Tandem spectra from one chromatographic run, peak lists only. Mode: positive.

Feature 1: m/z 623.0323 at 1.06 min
* 269.9376 4
* 287.9462 4
* 289.9441 7
* 290.9266 4
* 291.9382 4
* 331.9534 11
* 351.9590 7
* 353.9540 4
* 373.9648 4
* 393.9698 23
* 395.9671 4
* 413.9762 14
* 415.9730 16
* 455.9858 19
* 457.9807 7
* 475.9930 23
* 477.9894 40
* 478.9850 4
* 540.0054 98
* 541.0089 13
* 558.0156 32
* 559.0196 4
* 623.0312 100

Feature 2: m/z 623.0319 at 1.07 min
* 269.9366 4
* 287.9475 4
* 289.9437 7
* 290.9278 4
* 331.9538 10
* 351.9609 7
* 353.9537 4
* 373.9630 4
* 393.9698 19
* 395.9670 4
* 413.9771 14
* 415.9722 11
* 455.9882 18
* 457.9833 6
* 475.9933 21
* 477.9888 36
* 478.9856 4
* 540.0054 94
* 541.0073 11
* 558.0159 31
* 559.0209 4
* 623.0317 100

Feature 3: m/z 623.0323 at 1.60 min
* 269.9375 5
* 287.9481 5
* 289.9438 7
* 290.9275 4
* 329.9568 4
* 331.9538 13
* 333.9495 4
* 351.9598 9
* 353.9562 5
* 373.9638 5
* 391.9745 3
* 393.9706 23
* 395.9673 4
* 413.9766 14
* 415.9727 15
* 455.9877 22
* 457.9840 7
* 475.9933 25
* 477.9891 41
* 478.9872 5
* 540.0060 100
* 541.0087 12
* 558.0162 32
* 559.0211 5
* 623.0314 98

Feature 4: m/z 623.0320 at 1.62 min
* 269.9378 3
* 287.9484 4
* 289.9435 7
* 290.9276 4
* 291.9392 4
* 309.9520 3
* 329.9567 4
* 331.9530 13
* 333.9486 4
* 351.9593 10
* 353.9558 5
* 373.9651 4
* 393.9706 24
* 395.9657 4
* 413.9771 16
* 415.9720 14
* 455.9875 21
* 457.9813 6
* 475.9927 22
* 477.9896 40
* 478.9865 5
* 540.0067 100
* 541.0085 13
* 558.0172 35
* 559.0199 3
* 623.0317 93

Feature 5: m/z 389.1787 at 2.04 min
* 125.0972 6
* 135.0810 6
* 149.0208 6
* 155.1181 10
* 160.0735 6
* 162.0769 7
* 165.1321 6
* 173.0975 7
* 173.1333 8
* 185.1656 7
* 189.1340 6
* 191.0753 7
* 199.1033 8
* 200.1356 9
* 201.1269 18
* 218.1175 6
* 219.0323 6
* 224.0747 6
* 227.1222 6
* 239.1248 12
* 240.1241 6
* 246.0786 7
* 254.0800 8
* 277.0910 6
* 311.0748 6
* 329.1509 6
* 387.1639 16
* 389.1778 100

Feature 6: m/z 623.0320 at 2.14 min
* 125.9916 4
* 289.9434 6
* 290.9289 4
* 291.9382 4
* 331.9546 12
* 333.9490 4
* 351.9607 8
* 352.9446 4
* 353.9550 4
* 373.9637 5
* 393.9708 20
* 413.9766 14
* 415.9730 13
* 455.9879 18
* 457.9829 6
* 475.9937 21
* 477.9894 39
* 478.9904 5
* 540.0063 100
* 541.0081 12
* 558.0173 33
* 559.0231 4
* 623.0323 96

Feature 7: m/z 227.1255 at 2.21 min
* 95.0453 9
* 97.0597 7
* 105.0708 21
* 107.0875 7
* 109.0649 6
* 109.1054 6
* 115.0545 9
* 117.0689 14
* 117.9930 7
* 118.0719 9
* 119.0500 9
* 119.0835 10
* 121.1034 6
* 125.0285 6
* 125.0931 7
* 133.1013 14
* 137.0607 17
* 137.1006 8
* 143.0085 8
* 145.0957 10
* 149.0970 12
* 163.1178 6
* 179.0666 10
* 181.1059 7
* 209.0052 11
* 209.1302 9
* 225.1086 19
* 227.1242 100

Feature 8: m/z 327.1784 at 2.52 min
* 109.0677 9
* 119.0834 6
* 133.0909 5
* 136.0780 13
* 149.0625 6
* 164.0912 5
* 169.1319 5
* 171.0816 5
* 173.0925 6
* 181.0910 8
* 183.1093 5
* 183.1543 7
* 185.1601 6
* 187.0556 5
* 188.9852 5
* 191.1070 5
* 193.0914 8
* 197.0813 5
* 217.1212 6
* 223.1135 5
* 229.1316 5
* 229.1560 25
* 237.0799 5
* 237.0988 6
* 307.1504 10
* 309.1728 8
* 325.1605 32
* 327.1769 100

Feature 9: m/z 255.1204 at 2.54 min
* 105.0690 31
* 109.0633 5
* 117.0659 5
* 119.0831 9
* 123.0778 9
* 129.0691 4
* 133.0652 31
* 135.0452 4
* 135.0789 5
* 137.0590 100
* 143.0885 4
* 149.0602 4
* 151.0763 17
* 158.0723 4
* 161.0579 5
* 163.0764 11
* 165.0898 13
* 167.1061 5
* 175.0770 12
* 175.1129 8
* 177.0944 6
* 179.0714 19
* 191.1078 4
* 193.0816 5
* 213.1071 5
* 218.1156 6
* 221.1197 5
* 255.1192 17

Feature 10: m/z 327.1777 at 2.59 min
* 105.0710 4
* 119.0877 3
* 136.0753 12
* 147.0826 3
* 148.0772 4
* 157.1041 3
* 169.1331 7
* 177.0926 3
* 183.1185 3
* 185.1661 5
* 189.0186 3
* 195.0617 3
* 199.0927 3
* 214.0925 3
* 221.0358 3
* 221.1173 3
* 231.1790 3
* 247.0943 3
* 266.0727 3
* 282.2021 4
* 285.2783 4
* 293.1595 3
* 307.1475 6
* 308.1327 3
* 309.1691 4
* 325.1270 9
* 325.1620 33
* 327.1780 100

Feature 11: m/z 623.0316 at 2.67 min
* 125.9906 3
* 274.9339 4
* 287.9471 5
* 289.9435 7
* 290.9263 5
* 291.9374 4
* 309.9511 4
* 331.9535 13
* 333.9495 3
* 351.9590 8
* 353.9559 4
* 373.9640 5
* 393.9704 24
* 395.9680 5
* 413.9759 14
* 415.9718 12
* 455.9864 20
* 457.9839 6
* 475.9937 22
* 477.9883 36
* 478.9871 5
* 540.0051 100
* 541.0074 12
* 558.0173 34
* 559.0172 5
* 623.0308 97

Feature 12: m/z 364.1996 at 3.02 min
* 119.0857 3
* 120.0819 4
* 136.0613 100
* 137.0446 13
* 137.0652 4
* 149.0938 4
* 161.0969 3
* 166.0859 3
* 175.1087 3
* 207.1145 4
* 211.1318 4
* 253.1221 5
* 346.1852 6
* 364.1966 21

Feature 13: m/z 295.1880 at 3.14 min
* 95.0870 8
* 105.0713 9
* 107.0859 9
* 109.0615 9
* 120.0815 8
* 123.0812 8
* 133.0977 8
* 135.0805 15
* 135.1215 8
* 136.0618 10
* 137.0958 10
* 157.1006 13
* 159.0803 10
* 159.1183 7
* 163.0781 10
* 165.0893 9
* 171.1179 10
* 177.0901 16
* 178.1243 17
* 185.1290 7
* 195.0976 7
* 233.1561 8
* 238.0694 8
* 252.1970 21
* 277.1729 8
* 293.0977 10
* 293.1345 9
* 295.1879 100

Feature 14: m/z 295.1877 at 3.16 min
* 95.0887 13
* 105.0705 10
* 110.0643 14
* 120.0809 17
* 131.0858 26
* 132.1012 9
* 135.0800 22
* 136.0586 12
* 139.0390 15
* 141.1019 10
* 145.0678 10
* 145.1045 20
* 147.0802 10
* 147.1166 13
* 149.0966 10
* 175.1134 11
* 180.0604 11
* 183.1171 11
* 187.1152 9
* 191.1046 13
* 205.0130 9
* 205.0890 9
* 214.0841 12
* 221.1189 14
* 277.1074 11
* 279.1239 13
* 293.1342 11
* 295.1892 100

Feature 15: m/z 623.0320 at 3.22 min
* 125.9917 4
* 287.9473 5
* 289.9417 7
* 290.9251 4
* 291.9378 5
* 329.9574 4
* 331.9531 14
* 351.9599 9
* 352.9453 4
* 353.9538 5
* 373.9619 4
* 391.9763 4
* 393.9705 26
* 413.9761 15
* 415.9726 13
* 455.9879 20
* 457.9843 6
* 475.9935 25
* 477.9889 38
* 478.9894 5
* 540.0051 100
* 541.0092 13
* 558.0145 34
* 623.0312 97

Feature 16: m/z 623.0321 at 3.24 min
* 289.9431 5
* 290.0669 5
* 290.9269 4
* 291.9370 4
* 329.9592 4
* 331.9543 10
* 351.9606 9
* 353.9554 4
* 393.9711 21
* 395.9673 4
* 413.9766 12
* 415.9718 13
* 455.9875 16
* 457.9842 7
* 475.9943 22
* 477.9897 36
* 478.9852 4
* 540.0052 95
* 541.0084 11
* 558.0165 30
* 559.0190 4
* 623.0313 100

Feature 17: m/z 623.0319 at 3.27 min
* 269.9367 3
* 287.9485 4
* 289.9431 5
* 290.0654 27
* 290.9273 4
* 291.0695 4
* 329.9571 4
* 331.9532 8
* 351.9587 8
* 353.9550 4
* 355.1734 4
* 373.9646 4
* 393.9699 18
* 413.9769 13
* 415.9724 11
* 455.9867 19
* 457.9820 5
* 475.9913 18
* 477.9878 37
* 478.9870 4
* 540.0051 86
* 541.0089 12
* 558.0160 32
* 623.0309 100

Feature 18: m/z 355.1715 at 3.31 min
* 95.0505 2
* 107.0840 4
* 119.0860 5
* 125.0957 3
* 129.0693 2
* 133.1013 2
* 135.0827 2
* 136.0743 2
* 145.1043 5
* 147.0787 2
* 147.1164 3
* 149.0927 4
* 155.0728 2
* 157.1037 3
* 159.1198 4
* 166.0500 23
* 175.1095 3
* 180.0636 14
* 181.0857 3
* 193.1175 4
* 203.0529 10
* 204.1016 8
* 206.1162 3
* 207.1376 3
* 222.1117 65
* 223.1150 6
* 353.1951 19
* 355.1728 100

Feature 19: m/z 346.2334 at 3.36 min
* 97.0656 4
* 107.0852 5
* 125.0972 3
* 128.1061 13
* 131.0489 6
* 131.0868 3
* 133.0990 3
* 136.0616 63
* 137.0602 20
* 146.1167 39
* 147.1178 7
* 151.0764 6
* 155.1197 4
* 159.1191 4
* 163.0748 5
* 173.1283 100
* 174.1301 7
* 175.0725 3
* 177.0912 29
* 178.0958 6
* 193.1202 5
* 201.1232 3
* 233.1472 16
* 237.1641 3
* 286.1656 5
* 304.1781 5
* 330.1935 11

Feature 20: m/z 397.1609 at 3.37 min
* 154.0487 4
* 166.0497 17
* 180.0648 5
* 190.0845 9
* 208.0953 9
* 211.0927 5
* 222.1123 100
* 223.1158 13
* 395.1728 3
* 395.2041 8

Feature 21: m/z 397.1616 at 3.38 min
* 166.0499 30
* 180.0649 11
* 190.0859 6
* 208.0971 14
* 222.1116 100
* 223.1161 9
* 395.2003 7

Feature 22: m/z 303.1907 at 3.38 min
* 95.0891 48
* 107.0844 81
* 109.0666 49
* 109.1023 100
* 119.0839 93
* 121.1001 52
* 125.0593 59
* 131.0826 42
* 133.1018 66
* 135.0798 71
* 137.1283 44
* 145.1024 43
* 147.1171 42
* 149.0956 91
* 159.1153 46
* 173.1301 65
* 174.1340 43
* 175.0734 55
* 175.1116 57
* 177.1277 41
* 185.1306 55
* 187.1103 47
* 203.1411 40
* 209.1224 44
* 215.1754 45
* 229.0469 73
* 235.1432 42
* 251.2009 42

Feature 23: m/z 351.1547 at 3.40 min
* 116.0711 4
* 136.0615 11
* 137.0628 5
* 153.0413 3
* 190.0866 9
* 208.0969 100
* 209.0992 13
* 349.2001 4

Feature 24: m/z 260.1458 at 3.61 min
* 95.0863 4
* 134.9958 3
* 145.0997 3
* 153.1265 4
* 159.1159 7
* 161.0138 6
* 169.0776 4
* 173.0963 5
* 175.0293 6
* 176.1413 3
* 179.0193 7
* 181.0519 15
* 181.1193 5
* 193.0373 42
* 199.0635 26
* 209.1136 3
* 211.0445 4
* 217.0743 100
* 218.0792 11
* 235.0845 56
* 236.0877 6
* 237.0911 3
* 257.0643 4

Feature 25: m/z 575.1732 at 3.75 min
* 109.0675 5
* 120.0804 25
* 123.0832 6
* 125.0935 5
* 143.1060 5
* 149.0973 7
* 157.1025 9
* 165.0912 6
* 173.0215 9
* 185.1333 7
* 185.1654 5
* 187.1466 5
* 223.0545 5
* 251.1195 6
* 267.1455 8
* 275.0721 5
* 281.0800 20
* 281.1115 5
* 283.1505 5
* 297.1663 6
* 317.0851 39
* 318.0884 6
* 318.1503 9
* 335.1436 9
* 531.1894 5
* 573.2723 7
* 573.2999 6
* 575.1721 100

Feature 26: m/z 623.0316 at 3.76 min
* 204.9740 3
* 269.9363 4
* 287.9489 4
* 289.9422 6
* 290.9281 5
* 291.9391 4
* 329.9573 3
* 331.9533 13
* 333.9461 4
* 351.9597 9
* 353.9559 5
* 371.9689 3
* 373.9650 5
* 391.9743 4
* 393.9707 23
* 395.9681 5
* 413.9775 14
* 415.9733 16
* 455.9878 20
* 457.9808 7
* 475.9931 21
* 477.9889 38
* 478.9853 4
* 540.0061 100
* 541.0096 12
* 558.0167 35
* 559.0211 5
* 623.0314 91

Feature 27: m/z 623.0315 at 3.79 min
* 269.9371 3
* 287.9456 6
* 289.9434 7
* 290.9275 4
* 311.9484 4
* 329.9580 5
* 331.9535 11
* 333.9480 4
* 351.9606 9
* 353.9565 5
* 373.9635 4
* 391.9727 3
* 393.9699 24
* 395.9669 4
* 411.9830 3
* 413.9759 14
* 415.9733 14
* 455.9866 20
* 457.9826 8
* 475.9923 23
* 477.9885 38
* 478.9864 4
* 540.0059 100
* 541.0092 11
* 558.0155 32
* 559.0203 4
* 623.0318 92

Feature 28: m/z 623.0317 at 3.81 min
* 245.9362 4
* 247.9325 4
* 269.9367 4
* 287.9486 4
* 289.9428 7
* 290.9266 5
* 291.9394 4
* 311.9488 3
* 329.9557 4
* 331.9524 11
* 333.9500 4
* 351.9600 8
* 353.9560 5
* 373.9624 4
* 393.9698 22
* 395.9641 4
* 413.9766 16
* 415.9727 14
* 455.9864 20
* 457.9821 6
* 475.9926 24
* 477.9901 38
* 478.9874 5
* 540.0059 100
* 541.0084 11
* 558.0162 35
* 559.0178 5
* 623.0307 90

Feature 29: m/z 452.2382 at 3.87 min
* 105.0730 6
* 107.0857 9
* 133.1034 8
* 145.0991 5
* 149.1033 5
* 151.1111 5
* 153.0181 12
* 161.0954 5
* 173.0939 6
* 180.0683 5
* 183.1029 6
* 187.1113 4
* 187.1436 5
* 197.1326 5
* 199.1496 5
* 208.0953 100
* 209.1030 9
* 213.1295 8
* 215.0771 5
* 267.1847 5
* 349.1560 4
* 389.2422 5
* 413.2734 6
* 433.2142 5
* 435.2302 8
* 449.2481 14
* 450.2439 6
* 452.2322 13

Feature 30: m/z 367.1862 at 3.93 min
* 154.0495 5
* 166.0497 23
* 180.0652 4
* 204.1003 6
* 222.1118 100
* 223.1152 12

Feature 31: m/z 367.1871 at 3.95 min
* 110.0617 3
* 119.0865 3
* 147.1151 3
* 159.1138 3
* 166.0505 32
* 173.0939 3
* 180.0657 9
* 191.1414 4
* 204.0996 7
* 222.1131 100
* 223.1150 16
* 365.1930 9

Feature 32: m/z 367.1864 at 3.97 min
* 136.0782 4
* 166.0495 43
* 167.0530 5
* 180.0656 15
* 181.0688 4
* 204.1018 7
* 222.1119 100
* 223.1152 12

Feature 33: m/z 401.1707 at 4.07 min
* 134.0599 4
* 152.0321 4
* 164.0321 4
* 238.0860 15
* 256.0963 100
* 257.0985 12
* 399.2703 3

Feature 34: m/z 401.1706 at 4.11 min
* 164.1060 4
* 190.0857 11
* 208.0964 100
* 209.0998 12

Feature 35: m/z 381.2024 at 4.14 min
* 154.0492 3
* 166.0493 21
* 180.0652 4
* 204.1009 7
* 222.1116 100
* 223.1152 11

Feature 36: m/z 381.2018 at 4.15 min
* 154.0504 4
* 166.0495 26
* 180.0655 5
* 204.1016 6
* 222.1120 100
* 223.1152 11

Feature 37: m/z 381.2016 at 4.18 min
* 166.0497 29
* 180.0647 14
* 204.1013 11
* 222.1120 100
* 223.1153 12

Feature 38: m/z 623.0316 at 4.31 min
* 269.9370 5
* 274.9337 3
* 287.9469 5
* 289.9434 8
* 290.9284 4
* 291.9406 4
* 311.9475 3
* 329.9578 4
* 331.9534 12
* 351.9601 9
* 353.9557 5
* 373.9647 3
* 393.9704 21
* 395.9674 4
* 411.9812 4
* 413.9762 16
* 415.9724 14
* 455.9865 21
* 457.9838 5
* 475.9931 22
* 476.9939 3
* 477.9891 39
* 478.9904 4
* 540.0051 100
* 541.0084 13
* 558.0156 34
* 559.0218 4
* 623.0314 96

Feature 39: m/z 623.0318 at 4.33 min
* 269.9365 4
* 287.9474 5
* 289.9423 6
* 290.9283 4
* 291.9392 5
* 311.9458 4
* 329.9587 4
* 331.9529 12
* 333.9494 4
* 351.9607 10
* 353.9541 5
* 373.9619 4
* 393.9703 23
* 395.9693 4
* 413.9777 15
* 415.9722 13
* 455.9868 19
* 457.9848 7
* 475.9933 24
* 477.9887 39
* 478.9840 4
* 540.0055 100
* 541.0106 10
* 558.0156 34
* 559.0156 4
* 623.0313 90

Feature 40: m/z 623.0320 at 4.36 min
* 204.9737 4
* 245.9359 4
* 287.9466 4
* 289.9433 7
* 290.9278 4
* 291.9380 4
* 311.9462 4
* 329.9576 4
* 331.9526 13
* 333.9506 4
* 351.9601 10
* 353.9561 5
* 373.9651 5
* 391.9743 4
* 393.9704 24
* 395.9692 4
* 413.9759 16
* 415.9713 15
* 455.9870 22
* 457.9824 8
* 475.9923 25
* 477.9880 41
* 478.9880 5
* 540.0056 100
* 541.0082 12
* 558.0160 35
* 559.0199 4
* 623.0316 88

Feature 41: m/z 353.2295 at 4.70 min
* 98.9862 5
* 105.0725 18
* 109.0698 5
* 121.1009 17
* 126.0922 5
* 133.1022 10
* 135.1155 5
* 145.0982 5
* 152.1133 5
* 171.1136 6
* 173.1358 5
* 175.0733 5
* 175.1459 5
* 177.1301 5
* 179.1402 5
* 197.1247 8
* 204.0762 6
* 205.1602 8
* 215.1097 6
* 218.1566 5
* 223.1466 7
* 229.1602 6
* 243.1340 5
* 249.0499 5
* 314.1332 6
* 351.1807 9
* 351.2179 52
* 353.2310 100

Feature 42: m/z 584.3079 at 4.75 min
* 160.0617 8
* 178.0709 7
* 270.1719 18
* 271.1832 3
* 288.1811 100
* 289.1821 16
* 384.2070 4
* 558.0139 4
* 584.3065 10

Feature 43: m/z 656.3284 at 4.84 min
* 136.0615 3
* 160.0621 11
* 178.0721 4
* 270.1719 30
* 271.1741 5
* 288.1824 100
* 289.1854 22
* 331.1864 5
* 347.1786 5
* 349.1971 5
* 456.2220 5
* 656.3279 30

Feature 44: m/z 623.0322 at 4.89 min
* 269.9364 4
* 287.9482 4
* 289.9433 6
* 290.9247 4
* 291.9392 4
* 311.9471 4
* 329.9569 4
* 331.9535 12
* 351.9593 9
* 353.9542 5
* 393.9702 21
* 395.9651 3
* 413.9760 12
* 415.9715 11
* 455.9861 18
* 457.9822 6
* 475.9923 19
* 477.9885 37
* 478.9870 4
* 540.0047 97
* 541.0069 12
* 558.0165 31
* 559.0230 4
* 623.0301 100

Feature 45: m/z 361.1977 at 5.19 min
* 95.0899 6
* 106.0689 3
* 119.0902 4
* 131.0854 4
* 159.1142 3
* 172.0750 4
* 175.1516 4
* 178.1207 3
* 193.1149 7
* 194.0011 3
* 211.1394 3
* 214.0527 8
* 229.0370 13
* 229.0582 11
* 230.0446 7
* 242.0384 6
* 257.0546 81
* 258.0598 11
* 259.0555 4
* 270.0634 100
* 271.0657 10
* 272.2483 3
* 326.0758 4
* 332.0860 9
* 359.2182 4
* 361.1946 16

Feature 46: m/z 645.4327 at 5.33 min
* 181.1200 4
* 280.2644 6
* 298.2660 4
* 316.2845 24
* 317.2870 6
* 331.1866 21
* 332.1937 9
* 333.2021 48
* 334.2047 10
* 335.2190 100
* 336.2224 15
* 337.2294 9

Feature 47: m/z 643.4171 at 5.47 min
* 331.1876 100
* 332.1906 22
* 333.1995 9
* 335.2186 14

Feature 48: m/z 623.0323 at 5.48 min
* 287.9458 3
* 289.9448 7
* 291.9384 4
* 329.9565 4
* 331.9529 7
* 351.9604 8
* 353.9559 5
* 373.9627 3
* 393.9703 18
* 395.9657 4
* 413.9745 13
* 415.9716 13
* 455.9870 17
* 457.9846 5
* 475.9932 18
* 477.9883 38
* 540.0060 90
* 541.0085 12
* 558.0165 28
* 559.0189 3
* 562.2615 4
* 623.0310 100

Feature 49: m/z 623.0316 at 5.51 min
* 269.9387 5
* 289.9438 6
* 290.9266 5
* 291.9399 4
* 329.9573 5
* 331.9539 11
* 351.9597 7
* 353.9545 5
* 393.9701 19
* 413.9765 15
* 415.9734 12
* 455.9869 18
* 457.9810 5
* 475.9932 23
* 477.9896 40
* 540.0058 100
* 541.0084 12
* 558.0147 31
* 559.0161 4
* 623.0313 99

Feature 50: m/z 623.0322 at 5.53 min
* 287.9459 4
* 289.9438 7
* 329.9591 4
* 331.9547 9
* 333.9479 4
* 351.9590 9
* 373.9650 4
* 393.9695 18
* 413.9779 14
* 415.9721 13
* 455.9872 20
* 457.9831 7
* 475.9911 21
* 477.9892 35
* 478.9893 4
* 540.0057 95
* 541.0068 11
* 558.0156 31
* 562.2639 4
* 623.0309 100

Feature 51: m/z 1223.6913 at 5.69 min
* 137.0951 23
* 155.1062 42
* 173.1165 58
* 191.1783 34
* 199.1475 21
* 211.0596 20
* 259.0818 22
* 265.0912 22
* 269.1417 15
* 295.1010 53
* 309.2082 22
* 327.2151 66
* 389.3201 51
* 407.3298 100
* 408.3315 25
* 425.3413 62
* 426.3445 19
* 435.3234 38
* 453.3368 73
* 454.3395 27
* 561.4308 21
* 589.4241 24
* 607.4362 36
* 608.4393 16
* 625.4513 16
* 779.5447 37
* 780.5444 17
* 797.5539 30

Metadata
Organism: Atta texana
Acquired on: maXis
Study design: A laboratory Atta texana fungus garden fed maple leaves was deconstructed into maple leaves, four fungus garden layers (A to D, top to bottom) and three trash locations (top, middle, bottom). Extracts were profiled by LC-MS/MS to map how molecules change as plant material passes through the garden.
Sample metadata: setting: fungus garden layer A; material: fungus garden; method: C18 reversed phase LC, maXis Q-TOF, ESI positive; extract: dichloromethane-methanol (2:1)
Data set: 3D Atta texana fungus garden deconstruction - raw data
